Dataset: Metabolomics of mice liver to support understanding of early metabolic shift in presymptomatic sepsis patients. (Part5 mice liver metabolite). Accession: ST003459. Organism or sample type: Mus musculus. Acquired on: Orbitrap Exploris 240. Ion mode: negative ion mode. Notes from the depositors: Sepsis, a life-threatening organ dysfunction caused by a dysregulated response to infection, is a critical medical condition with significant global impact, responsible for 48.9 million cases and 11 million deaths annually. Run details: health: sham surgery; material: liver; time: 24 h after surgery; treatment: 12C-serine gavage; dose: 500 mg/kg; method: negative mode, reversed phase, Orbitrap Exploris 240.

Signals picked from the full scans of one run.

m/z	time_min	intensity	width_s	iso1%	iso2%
654.718	11.13	3.1e4	3	-	-
147.939	11.15	4.2e4	49	-	-
237.959	11.15	3.8e4	7	-	-
187.873	11.15	3.3e4	9	-	-
553.876	11.15	3.3e4	27	-	-
454.135	11.15	3.1e4	8	-	-
189.940	11.15	3.0e4	5	-	-
223.901	11.16	1.3e5	7	-	-
157.863	11.16	4.3e4	47	-	-
199.887	11.16	4.2e4	32	-	-
538.801	11.16	3.6e4	18	-	-
285.853	11.16	3.3e4	34	-	-
119.033	11.16	3.0e4	6	-	-
250.884	11.17	4.0e4	24	-	-
125.870	11.17	3.1e4	13	-	-
171.947	11.18	4.1e4	9	-	-
184.890	11.18	3.9e4	16	-	-
343.893	11.18	3.7e4	10	-	-
550.800	11.18	3.6e4	30	-	-
608.735	11.18	3.3e4	9	-	-
290.890	11.18	3.0e4	16	-	-
262.858	11.18	2.9e4	5	-	-
579.813	11.20	3.7e4	17	-	-
522.776	11.20	3.4e4	9	-	-
147.935	11.21	3.4e4	24	-	-
462.878	11.22	7.3e4	9	-	-
204.974	11.22	3.5e4	20	-	-
320.834	11.23	3.7e4	18	-	-
261.881	11.23	3.2e4	19	-	-
482.811	11.23	3.0e4	13	-	-
372.901	11.24	4.2e4	81	-	-
489.825	11.24	3.7e4	36	-	-
517.780	11.24	3.4e4	7	-	-
217.872	11.24	3.2e4	13	-	-
100.953	11.25	3.1e4	7	-	-
611.717	11.26	3.4e4	12	-	-
582.881	11.27	4.7e4	50	-	-
191.931	11.27	4.4e4	7	-	-
221.842	11.27	3.2e4	14	-	-
102.934	11.28	6.4e4	5	-	-
349.903	11.28	4.8e4	256	-	-
463.890	11.28	3.7e4	16	-	-
530.792	11.28	3.7e4	14	-	-
321.872	11.28	3.5e4	11	-	-
141.936	11.28	3.3e4	20	-	-
223.901	11.29	1.3e5	3	-	-
219.951	11.29	1.3e5	16	-	-
747.692	11.29	5.7e4	32	-	-
604.792	11.29	4.9e4	74	-	-
176.949	11.29	3.8e4	26	-	-
181.907	11.29	3.8e4	7	-	-
519.778	11.29	3.8e4	22	-	-
309.857	11.30	4.2e4	48	-	-
333.864	11.30	3.5e4	18	-	-
146.884	11.30	3.3e4	14	-	-
178.904	11.32	4.6e4	12	-	-
318.798	11.32	3.5e4	35	-	-
102.957	11.32	3.3e4	10	-	-
204.974	11.32	3.0e4	5	-	-
690.750	11.32	3.0e4	20	-	-
556.764	11.33	6.1e4	151	-	-
478.777	11.33	5.1e4	113	-	-
156.895	11.33	4.1e4	30	-	-
177.952	11.33	3.5e4	12	-	-
305.870	11.33	3.5e4	14	-	-
191.946	11.33	3.4e4	7	-	-
212.921	11.34	5.6e4	9	-	-
793.691	11.34	4.5e4	29	-	-
223.901	11.35	1.1e5	6	-	-
219.951	11.35	1.0e5	6	-	-
157.863	11.35	4.4e4	18	-	-
556.720	11.36	4.0e4	18	-	-
184.890	11.36	3.8e4	14	-	-
367.877	11.36	3.0e4	4	-	-
591.762	11.37	3.0e4	5	-	-
102.934	11.38	7.8e4	6	-	-
343.893	11.38	3.6e4	11	-	-
276.896	11.38	3.1e4	8	-	-
450.842	11.38	3.1e4	3	-	-
340.203	11.39	3.6e4	20	-	-
667.704	11.39	3.1e4	3	-	-
437.814	11.41	3.1e4	22	-	-
669.749	11.41	3.0e4	7	-	-
219.951	11.43	1.2e5	3	-	-
328.891	11.43	3.5e4	15	-	-
608.736	11.43	3.5e4	4	-	-
224.909	11.43	3.4e4	49	-	-
214.926	11.44	4.0e4	5	-	-
238.858	11.44	3.9e4	22	-	-
191.946	11.44	3.3e4	3	-	-
266.896	11.45	4.0e4	57	-	-
517.779	11.45	3.9e4	25	-	-
130.984	11.45	3.6e4	28	-	-
201.866	11.45	3.3e4	8	-	-
319.890	11.45	3.3e4	12	-	-
223.901	11.46	1.2e5	3	-	-
149.004	11.46	4.1e4	43	-	-
455.787	11.46	3.5e4	13	-	-
228.897	11.46	3.3e4	3	-	-
611.718	11.46	3.1e4	18	-	-
